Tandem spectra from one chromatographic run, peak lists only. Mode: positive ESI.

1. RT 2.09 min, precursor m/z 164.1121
81.066=13% / 96.020=18% / 97.011=16% / 98.004=4% / 108.057=7% / 109.016=7% / 118.134=15% / 118.999=8% / 122.089=7% / 123.109=9% / 135.072=100% / 136.043=63% / 137.101=25% / 146.078=18% / 146.968=15% / 148.150=10% / 149.164=5%

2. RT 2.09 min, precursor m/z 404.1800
260.171=14% / 261.046=4% / 338.171=51% / 338.972=5% / 350.247=6% / 355.027=7% / 357.090=7% / 358.041=6% / 359.139=5% / 367.145=6% / 368.162=100% / 369.119=9% / 375.294=6% / 376.224=6% / 377.192=8% / 385.241=24% / 386.156=86% / 387.125=19%

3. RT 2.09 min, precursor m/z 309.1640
238.081=27% / 239.009=4% / 281.162=100% / 282.062=15%

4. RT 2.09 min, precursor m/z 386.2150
305.136=7% / 323.096=4% / 332.297=5% / 333.229=15% / 338.116=52% / 339.111=35% / 350.192=41% / 351.157=13% / 358.158=6% / 367.132=6% / 368.192=100% / 369.161=22%

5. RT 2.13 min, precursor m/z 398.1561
287.116=4% / 350.195=100% / 351.199=5% / 362.177=13% / 380.143=30%

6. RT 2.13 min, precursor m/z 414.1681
270.089=9% / 325.055=4% / 348.074=17% / 354.177=5% / 366.176=9% / 367.094=5% / 368.146=4% / 378.150=15% / 396.099=100% / 397.129=24%

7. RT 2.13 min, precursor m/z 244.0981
96.995=21% / 112.122=5% / 141.107=47% / 142.087=6% / 143.098=12% / 150.131=15% / 168.108=11% / 169.022=15% / 170.057=4% / 180.090=6% / 195.128=12% / 196.093=74% / 196.986=12% / 198.121=100% / 199.079=15% / 200.079=4% / 215.074=24% / 216.080=23% / 217.079=6% / 225.078=8% / 226.059=26% / 227.012=6%

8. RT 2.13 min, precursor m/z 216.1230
72.014=55% / 84.001=100% / 85.091=10% / 86.984=7% / 95.997=9% / 98.026=12% / 98.951=16% / 114.105=16% / 120.129=62% / 126.056=20% / 127.159=10% / 131.041=12% / 133.011=18% / 144.075=20% / 156.137=40% / 157.006=10% / 159.949=7% / 167.113=13% / 169.061=15% / 170.080=32% / 180.101=30% / 186.136=12% / 187.142=66% / 188.089=26% / 189.020=9% / 197.046=9% / 198.101=66% / 199.114=16%

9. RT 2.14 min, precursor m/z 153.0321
69.971=28% / 83.990=72% / 85.056=5% / 97.109=12% / 124.146=14% / 125.077=100% / 135.119=14%

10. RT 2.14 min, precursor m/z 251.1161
110.094=4% / 115.099=5% / 125.103=6% / 138.021=4% / 152.060=5% / 153.101=5% / 162.017=5% / 178.038=5% / 182.080=23% / 188.053=5% / 191.210=6% / 192.186=5% / 193.072=7% / 195.045=9% / 204.122=8% / 205.091=10% / 206.072=15% / 207.013=5% / 208.064=6% / 216.010=5% / 221.275=6% / 222.130=54% / 223.152=59% / 224.109=19% / 232.053=15% / 233.114=18% / 234.129=100% / 235.191=10%

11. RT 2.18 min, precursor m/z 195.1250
70.043=15% / 97.060=18% / 97.998=14% / 125.048=22% / 166.128=93% / 167.069=100% / 168.096=8% / 177.090=5%

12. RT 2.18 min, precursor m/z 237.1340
112.071=5% / 140.047=6% / 166.156=5% / 194.161=100% / 195.182=21% / 209.128=21% / 210.032=4% / 218.131=6% / 220.076=8%

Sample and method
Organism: Trichophyton erinacei
Mass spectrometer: Orbitrap Fusion
Study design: Culture broth extracts of the dermatophyte Trichophyton erinacei type strain were profiled by LC-MS and molecular networking to detect beta-lactam antibiotics. A pure penicillin G standard was run for comparison.
Sample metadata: material: culture broth extract; strain: IMI 101051; medium: Sabouraud dextrose broth; extract: HP-20 resin, acetone eluate
Study: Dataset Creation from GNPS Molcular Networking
